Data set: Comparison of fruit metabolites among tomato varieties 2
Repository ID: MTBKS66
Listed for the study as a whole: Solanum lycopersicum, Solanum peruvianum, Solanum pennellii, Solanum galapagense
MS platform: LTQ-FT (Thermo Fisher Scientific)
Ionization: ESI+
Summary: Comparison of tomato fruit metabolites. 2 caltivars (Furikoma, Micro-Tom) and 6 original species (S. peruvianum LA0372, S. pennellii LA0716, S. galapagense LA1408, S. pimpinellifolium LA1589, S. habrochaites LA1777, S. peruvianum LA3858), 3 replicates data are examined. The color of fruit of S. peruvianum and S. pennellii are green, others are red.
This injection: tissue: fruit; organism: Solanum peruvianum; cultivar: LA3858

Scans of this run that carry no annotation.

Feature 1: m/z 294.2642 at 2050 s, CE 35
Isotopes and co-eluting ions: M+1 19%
minor (below 20%) | 173.0989
major (above 20% of base peak) | 249.1498

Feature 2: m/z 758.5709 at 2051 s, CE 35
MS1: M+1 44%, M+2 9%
minor (below 20%) | 335.1900 428.8647 547.0151 573.3469 685.4821 731.2951 740.8329
major (above 20% of base peak) | 478.4347 496.4106 502.3934 520.2548 740.2231

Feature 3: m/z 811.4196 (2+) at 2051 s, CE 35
minor (below 20%) | 665.8983 666.5794 680.9826 723.0260 727.7993 728.5755 793.3295 794.0040 802.1053 995.4160 1065.4901 1066.4912 1067.4324 1164.5552 1165.5604 1166.5316 1221.4720 1222.5529
major (above 20% of base peak) | 680.2630 736.7667 737.5416 788.4432

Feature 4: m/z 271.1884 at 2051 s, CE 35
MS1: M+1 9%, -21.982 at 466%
minor (below 20%) | 77.0339 139.0908 179.1622 197.0841 211.0520 213.0355 215.0350 225.1557 228.0113 229.1356 235.2156 240.1198 243.2128
major (above 20% of base peak) | 253.1918

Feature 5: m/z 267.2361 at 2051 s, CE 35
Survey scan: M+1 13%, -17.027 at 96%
minor (below 20%) | 121.1467 129.0853 135.0637 147.0870 153.0080 166.0233 167.0020 168.1460 197.0752 202.0853 203.1445 204.0070 209.2114 210.9266 231.0089 235.0380 237.7619 239.0165 257.9767
major (above 20% of base peak) | 240.0078 249.1639 250.1074

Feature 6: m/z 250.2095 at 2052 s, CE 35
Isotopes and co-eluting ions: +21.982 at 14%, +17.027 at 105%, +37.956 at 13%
minor (below 20%) | 101.0309 102.0628 115.0648 117.1029 118.1372 136.0439 175.9545 191.9635 231.9456
major (above 20% of base peak) | 116.0225 172.9603 174.0884

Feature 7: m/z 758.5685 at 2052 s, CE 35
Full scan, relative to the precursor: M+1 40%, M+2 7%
minor (below 20%) | 275.2450 313.2892 458.1464 546.3542 558.4404 560.3363 596.3984 660.6187 674.5128 730.2802
major (above 20% of base peak) | 478.5588 496.4252 502.2224

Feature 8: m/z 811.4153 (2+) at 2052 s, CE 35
minor (below 20%) | 666.2385 666.9201 680.9716 722.6915 723.3600 727.8333 736.4182 737.9458 788.3047 789.0836 793.2675 794.0630 802.1177 994.4668 1065.4941 1066.5090 1164.4492 1165.5284 1166.5486 1222.6250
major (above 20% of base peak) | 680.2358 737.0249

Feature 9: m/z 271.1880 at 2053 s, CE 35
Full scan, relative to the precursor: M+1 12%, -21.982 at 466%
minor (below 20%) | 147.1104 169.1708 171.0865 183.1594 199.1048 200.2178 205.2517 225.2780
major (above 20% of base peak) | 253.2581

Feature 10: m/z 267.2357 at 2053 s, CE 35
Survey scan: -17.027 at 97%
minor (below 20%) | 121.1534 166.8095 203.0070 203.9443 225.0938 231.1314 239.0493 240.0502 257.9785
major (above 20% of base peak) | 249.1764 250.1793

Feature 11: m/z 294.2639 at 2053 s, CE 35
major (above 20% of base peak) | 249.0574

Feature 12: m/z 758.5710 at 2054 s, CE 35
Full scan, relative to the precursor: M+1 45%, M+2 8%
minor (below 20%) | 321.9584 500.4642 503.0217 520.0522 574.8020 575.6555 686.9489
major (above 20% of base peak) | 419.2786 478.4053 496.3144 502.2935 554.9011 573.2753

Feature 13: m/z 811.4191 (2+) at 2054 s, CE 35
minor (below 20%) | 665.7281 666.5097 679.7822 722.9495 727.7924 728.5544 736.4409 737.8981 788.2497 788.8857 793.6527 995.5093 1065.4404 1066.5034 1164.4459 1165.5739 1166.5819 1221.6198 1222.5635 1223.5903
major (above 20% of base peak) | 680.5134 737.0536

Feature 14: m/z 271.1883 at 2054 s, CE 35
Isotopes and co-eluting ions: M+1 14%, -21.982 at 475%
minor (below 20%) | 82.9832 111.1093 120.9294 161.1927 169.2113 171.1546 185.0555 193.1847 211.2049 213.0453 215.1800 225.0604 226.1340 229.0777 235.1882 242.0532
major (above 20% of base peak) | 253.0794

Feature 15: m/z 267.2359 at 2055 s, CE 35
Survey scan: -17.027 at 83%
minor (below 20%) | 201.8969 202.9965 239.0822 239.9555 250.1112 258.0204 258.7183
major (above 20% of base peak) | 249.1804

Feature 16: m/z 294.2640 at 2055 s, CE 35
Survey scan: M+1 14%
minor (below 20%) | 173.0126
major (above 20% of base peak) | 249.0434

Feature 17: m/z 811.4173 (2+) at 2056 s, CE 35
minor (below 20%) | 308.2134 666.2169 666.8638 679.7177 681.4670 722.3842 723.0236 728.1514 737.8864 788.3483 789.0500 793.6202 802.0833 995.4872 1065.4780 1066.4762 1164.5752 1165.5415 1166.5980 1222.6462
major (above 20% of base peak) | 680.4911 736.9410

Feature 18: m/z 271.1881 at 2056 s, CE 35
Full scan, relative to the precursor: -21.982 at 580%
minor (below 20%) | 109.0764 127.1188 133.1659 143.0511 145.1556 171.1720 175.0532 178.8255 197.0559 199.2228 205.8114 221.1007 229.1797 230.0662 235.2491 240.1928 242.0632 244.1971 250.2989
major (above 20% of base peak) | 147.1628 226.2429 253.1180

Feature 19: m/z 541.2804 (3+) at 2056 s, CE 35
minor (below 20%) | 482.0515 491.3727 497.7761 509.6967 525.7304 582.7521 680.0173
major (above 20% of base peak) | 736.5176

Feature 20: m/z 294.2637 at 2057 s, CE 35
major (above 20% of base peak) | 249.1642

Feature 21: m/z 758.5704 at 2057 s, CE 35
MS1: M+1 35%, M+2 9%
minor (below 20%) | 285.1249 448.3134 500.0257 504.3361 520.2683 541.4872 575.4880 599.5629 609.2591 722.3183 731.4484
major (above 20% of base peak) | 478.3886 496.3015 502.4045 586.7486 716.6775

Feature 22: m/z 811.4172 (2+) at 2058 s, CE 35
minor (below 20%) | 308.1788 666.2207 666.8834 722.8080 723.5173 728.2330 788.2980 789.0065 793.8486 995.4483 1065.5343 1066.4871 1067.5779 1164.4117 1165.4575 1166.3972 1221.5649 1222.5322
major (above 20% of base peak) | 680.2150 680.9506 736.7808 737.4656

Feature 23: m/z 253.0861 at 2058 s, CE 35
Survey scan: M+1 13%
minor (below 20%) | 130.0501 152.1364 167.1969 179.1326 185.0816 225.1058 234.9158 238.1625 239.2851
major (above 20% of base peak) | 151.0508

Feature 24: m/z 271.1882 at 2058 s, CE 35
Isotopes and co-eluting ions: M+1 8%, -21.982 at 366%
minor (below 20%) | 80.9686 88.8972 119.1488 126.8471 131.1762 144.8788 147.1859 155.1810 156.9702 172.9380 197.2169 199.2513 205.0798 223.2694 225.1041 226.9889 242.9041 256.1380 262.1901
major (above 20% of base peak) | 211.2058 234.9538 253.0353

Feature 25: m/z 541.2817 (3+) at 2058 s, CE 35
minor (below 20%) | 491.3547 497.8760 509.6783 525.6451 680.0499 737.4681
major (above 20% of base peak) | 736.5342

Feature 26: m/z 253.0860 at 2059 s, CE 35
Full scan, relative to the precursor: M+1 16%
minor (below 20%) | 129.1233 152.1011 179.0595 182.1548 185.1404 193.1042 225.1480 225.9865 238.1264 239.1528
major (above 20% of base peak) | 151.0417

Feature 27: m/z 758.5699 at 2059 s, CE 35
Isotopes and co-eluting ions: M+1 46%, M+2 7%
minor (below 20%) | 422.1655 520.1221 575.5344 617.6265 689.6978 698.4686 740.5253
major (above 20% of base peak) | 478.2396 496.3810 502.3964 573.5638 741.1957

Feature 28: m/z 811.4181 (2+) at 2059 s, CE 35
minor (below 20%) | 308.2645 666.2741 666.9105 681.4652 722.7946 723.5072 728.0979 789.0286 793.5724 802.2386 995.5676 1065.4988 1066.5125 1164.4810 1166.5225 1221.6285 1222.5527
major (above 20% of base peak) | 680.3304 736.8016 737.4885 788.3732 1165.4979

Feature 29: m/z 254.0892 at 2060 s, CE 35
minor (below 20%) | 102.9590 106.9196 130.1227 153.1559 156.1430 157.9710 169.2094 169.9644 180.1603 198.1564 226.1651 236.2741 240.1917
major (above 20% of base peak) | 151.0114 152.1434 239.0778

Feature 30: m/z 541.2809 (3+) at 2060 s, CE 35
minor (below 20%) | 491.3525 497.7974 509.6542 525.6430 679.7856 680.5193
major (above 20% of base peak) | 736.5197

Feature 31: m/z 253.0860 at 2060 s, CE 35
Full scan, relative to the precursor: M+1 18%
minor (below 20%) | 103.0774 105.1185 129.0923 152.0748 167.0914 168.8876 178.9697 225.0900 226.1903 237.9524 239.1818
major (above 20% of base peak) | 151.1235

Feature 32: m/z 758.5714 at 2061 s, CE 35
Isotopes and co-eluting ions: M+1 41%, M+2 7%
minor (below 20%) | 425.3605 477.0879 548.2664 574.3607 678.5067 740.0917
major (above 20% of base peak) | 422.9363 478.3449 496.5816 502.4827 513.3640 520.5211 573.3542 733.9540

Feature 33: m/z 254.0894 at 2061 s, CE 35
minor (below 20%) | 103.1019 130.1069 131.0757 153.0720 156.1898 168.1668 168.9825 179.1909 182.9868 184.2143 191.1801 197.9593 199.1424 226.1578 240.0242 252.0392
major (above 20% of base peak) | 151.0299 152.1168 238.9921

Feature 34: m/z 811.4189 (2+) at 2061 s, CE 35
minor (below 20%) | 666.3017 666.9888 680.9693 722.7802 723.4250 727.9794 737.9352 793.6190 794.5613 994.5576 995.4356 1065.4670 1066.4535 1164.4905 1166.4958 1221.4967 1222.5002
major (above 20% of base peak) | 680.2642 736.4402 737.0483 788.4986 1165.5468

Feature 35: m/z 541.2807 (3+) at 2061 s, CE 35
minor (below 20%) | 482.1125 491.3502 498.0091 509.6618 525.6275 680.0906 737.3787
major (above 20% of base peak) | 736.5212

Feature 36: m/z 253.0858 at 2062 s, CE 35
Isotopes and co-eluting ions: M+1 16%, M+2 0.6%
minor (below 20%) | 103.0685 129.0472 129.9985 167.2046 179.2112 197.0781 211.1321 225.0976 225.9605 239.1925
major (above 20% of base peak) | 151.1501 238.1513

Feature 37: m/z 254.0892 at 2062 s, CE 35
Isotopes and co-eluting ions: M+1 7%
minor (below 20%) | 130.0585 144.1299 153.0380 155.9685 168.1477 170.0894 186.2191 197.9798 212.2613 226.1843 238.1023 239.9627
major (above 20% of base peak) | 151.0022 152.0946 239.1283

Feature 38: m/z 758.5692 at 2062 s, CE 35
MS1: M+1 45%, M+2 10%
minor (below 20%) | 280.9373 474.1117 498.5212 611.3948 685.3459 740.2081
major (above 20% of base peak) | 478.2686 496.1970 502.2426 573.3555

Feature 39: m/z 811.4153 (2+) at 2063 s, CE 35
minor (below 20%) | 308.2982 666.2639 666.9307 680.9623 722.7712 723.4863 728.0471 737.9515 788.2869 788.9919 793.6554 794.3043 802.1072 1065.5583 1066.4644 1164.4189 1165.5557 1166.5034 1221.4840 1222.5765
major (above 20% of base peak) | 680.2536 736.9524

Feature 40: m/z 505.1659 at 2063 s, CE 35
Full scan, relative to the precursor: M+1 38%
minor (below 20%) | 184.1479 222.1894 241.0766 352.1483 385.3570 389.4726 398.2039 439.6888 444.3854 445.3049 446.0835 450.2747 459.7658 461.4070 474.9543 486.7731 487.4518 488.3086
major (above 20% of base peak) | 253.0781

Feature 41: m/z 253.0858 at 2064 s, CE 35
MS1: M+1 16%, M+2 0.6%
minor (below 20%) | 103.0486 129.0120 151.9754 179.0717 185.2374 197.0951 225.1261 238.2604 239.2370
major (above 20% of base peak) | 151.0951

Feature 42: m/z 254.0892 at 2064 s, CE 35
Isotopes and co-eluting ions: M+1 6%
minor (below 20%) | 129.0892 130.0252 142.0690 153.1065 163.8580 168.1763 186.1939 198.1780 226.1898 240.1923
major (above 20% of base peak) | 151.0183 152.0773 239.1027

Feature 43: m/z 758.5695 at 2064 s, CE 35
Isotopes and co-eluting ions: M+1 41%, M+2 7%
minor (below 20%) | 297.1222 300.2918 324.9846 404.2587 459.1152 478.3990 617.2390 659.4413 714.3844
major (above 20% of base peak) | 496.4949 502.3876 573.5627 575.4937 712.6887 740.4911

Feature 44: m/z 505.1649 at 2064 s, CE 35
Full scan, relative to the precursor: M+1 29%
minor (below 20%) | 184.1416 185.0001 249.2288 289.0201 317.3546 333.1547 374.7404 385.1082 385.8221 393.1912 431.1803 444.6637 447.3089 456.2820 457.2982 459.0848 461.3443 473.3932 476.9919
major (above 20% of base peak) | 253.0478 445.3492 487.1504

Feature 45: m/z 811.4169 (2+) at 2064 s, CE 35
minor (below 20%) | 666.2350 667.1054 679.9978 723.0411 727.8217 728.5010 738.0107 788.5197 793.6707 802.0327 994.4555 995.4980 1065.4297 1066.4705 1164.5361 1165.5176 1166.5098 1221.6118 1222.5607 1223.5021
major (above 20% of base peak) | 680.6105 736.9429

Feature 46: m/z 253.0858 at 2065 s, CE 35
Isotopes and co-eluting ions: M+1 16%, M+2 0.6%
minor (below 20%) | 103.0193 107.0848 128.9766 152.1262 179.0451 185.9955 197.1019 225.2031 238.1371 239.1319
major (above 20% of base peak) | 151.0728

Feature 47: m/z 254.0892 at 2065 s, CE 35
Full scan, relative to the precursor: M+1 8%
minor (below 20%) | 104.1180 129.1695 130.0219 153.0040 155.1543 155.9949 180.0981 185.9718 198.1678 210.8935 226.0981 252.1127
major (above 20% of base peak) | 150.9783 152.0665 239.2125

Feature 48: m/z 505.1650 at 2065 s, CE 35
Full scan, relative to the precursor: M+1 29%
minor (below 20%) | 184.2000 185.1458 195.2025 249.2965 251.2672 274.3402 289.2538 293.0787 309.1166 396.4078 399.3955 440.9054 444.2388 448.4002 450.5128 459.2390 473.4653 486.3521 497.4779
major (above 20% of base peak) | 235.1508 253.2399 487.4070

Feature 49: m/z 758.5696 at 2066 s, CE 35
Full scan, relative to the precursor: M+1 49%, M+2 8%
minor (below 20%) | 237.0874 497.2256 573.4747 704.1699 740.2727 741.6349
major (above 20% of base peak) | 324.2171 478.6706 496.4046 502.4088 554.1050 575.4539 617.4240

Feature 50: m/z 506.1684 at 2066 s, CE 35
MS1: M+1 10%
minor (below 20%) | 186.0541 245.2008 274.2951 308.3256 310.2220 326.3120 379.7668 391.7139 399.8099 407.9153 439.3080 445.4932 446.5336 457.4333 462.4639 468.7720 486.3782 487.4016 488.8927
major (above 20% of base peak) | 253.2111 254.1718 488.2658

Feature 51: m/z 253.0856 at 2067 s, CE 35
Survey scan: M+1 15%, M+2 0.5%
minor (below 20%) | 122.9971 130.9217 152.1084 154.2015 155.0680 167.1711 169.1639 185.2327 197.2223 211.1174 225.2165 238.1134 239.0225
major (above 20% of base peak) | 150.9840

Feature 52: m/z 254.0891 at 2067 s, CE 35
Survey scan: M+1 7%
minor (below 20%) | 79.9784 129.1381 130.1441 146.9893 152.9474 167.0269 169.9632 183.1282 195.2523 212.2169 240.0774
major (above 20% of base peak) | 151.1049 152.0756 226.1309 239.1009

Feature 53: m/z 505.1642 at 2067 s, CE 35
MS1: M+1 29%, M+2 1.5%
minor (below 20%) | 147.0082 184.0019 237.1726 242.8809 259.1406 273.2762 325.2200 335.2604 343.2582 357.3839 375.1822 384.0765 417.3371 431.7073 444.1878 449.4414 468.8657 488.5003
major (above 20% of base peak) | 253.1838 379.0064 445.3390 487.3167

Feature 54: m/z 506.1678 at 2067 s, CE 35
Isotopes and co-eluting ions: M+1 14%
minor (below 20%) | 184.0268 255.1121 257.1115 329.7317 344.2602 364.3056 377.3765 379.1429 384.9915 404.0135 406.6948 410.7278 444.4214 445.5037 459.7153 470.3427 487.2273 488.1478
major (above 20% of base peak) | 253.1082 254.0914

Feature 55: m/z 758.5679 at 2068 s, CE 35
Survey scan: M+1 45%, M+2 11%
minor (below 20%) | 249.1126 520.2861 521.1924 573.6703 575.3361 653.5206 671.1794 676.8889
major (above 20% of base peak) | 478.3795 496.4012 502.4373

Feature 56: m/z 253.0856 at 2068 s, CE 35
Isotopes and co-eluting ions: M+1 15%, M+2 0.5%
minor (below 20%) | 129.0546 152.0741 197.1552 225.0403 238.0567
major (above 20% of base peak) | 151.1062

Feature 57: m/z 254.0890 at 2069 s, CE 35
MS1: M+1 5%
minor (below 20%) | 80.0858 103.1378 104.0061 105.0751 153.1963 168.1363 170.1303 179.0294 185.0983 193.8472 197.2359 198.1628 212.2302 240.0081
major (above 20% of base peak) | 151.1106 152.0696 226.2485 239.2141

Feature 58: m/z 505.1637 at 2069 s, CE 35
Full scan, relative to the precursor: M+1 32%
minor (below 20%) | 184.9292 282.3169 308.1672 322.3889 323.6846 325.1553 355.1811 427.1512 433.0956 444.2968 446.3437 459.0523 469.2217 477.0491
major (above 20% of base peak) | 184.2016 253.2706 338.3570 374.6891 383.4667 429.1476 445.4793 487.3697

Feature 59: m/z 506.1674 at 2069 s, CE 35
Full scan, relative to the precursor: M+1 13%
minor (below 20%) | 184.0861 262.0369 294.0325 333.1921 355.2286 376.7660 392.4041 445.3875 447.4619 452.6745 460.8665 478.2554 487.5288 488.5189
major (above 20% of base peak) | 253.1459 254.1970

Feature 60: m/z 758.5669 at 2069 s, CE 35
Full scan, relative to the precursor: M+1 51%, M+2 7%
minor (below 20%) | 448.4969 488.2153 505.7128 573.6976 617.3969 715.6577 722.8672
major (above 20% of base peak) | 478.2823 496.2524 502.3379 520.2839 575.3561

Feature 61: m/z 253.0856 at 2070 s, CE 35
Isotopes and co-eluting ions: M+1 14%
minor (below 20%) | 129.1034 152.1322 167.1604 193.8948 197.1395 225.0299 238.1534 239.2373
major (above 20% of base peak) | 151.1293

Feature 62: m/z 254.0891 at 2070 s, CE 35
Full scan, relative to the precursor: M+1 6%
minor (below 20%) | 105.0502 132.0898 146.0733 168.2012 170.1450 180.1298 184.2159 186.1384 212.1948 226.2255 240.1505 252.2872
major (above 20% of base peak) | 151.0180 152.1267 239.2103

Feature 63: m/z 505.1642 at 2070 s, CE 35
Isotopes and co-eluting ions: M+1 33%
minor (below 20%) | 193.0638 249.1531 358.3806 359.0964 360.1796 383.4027 399.1942 404.3839 434.0866 456.1568 459.1264 463.0988 474.4465 486.3339 490.4678
major (above 20% of base peak) | 183.9425 253.1408 373.4012 445.2364 461.0198 462.0924 487.3845
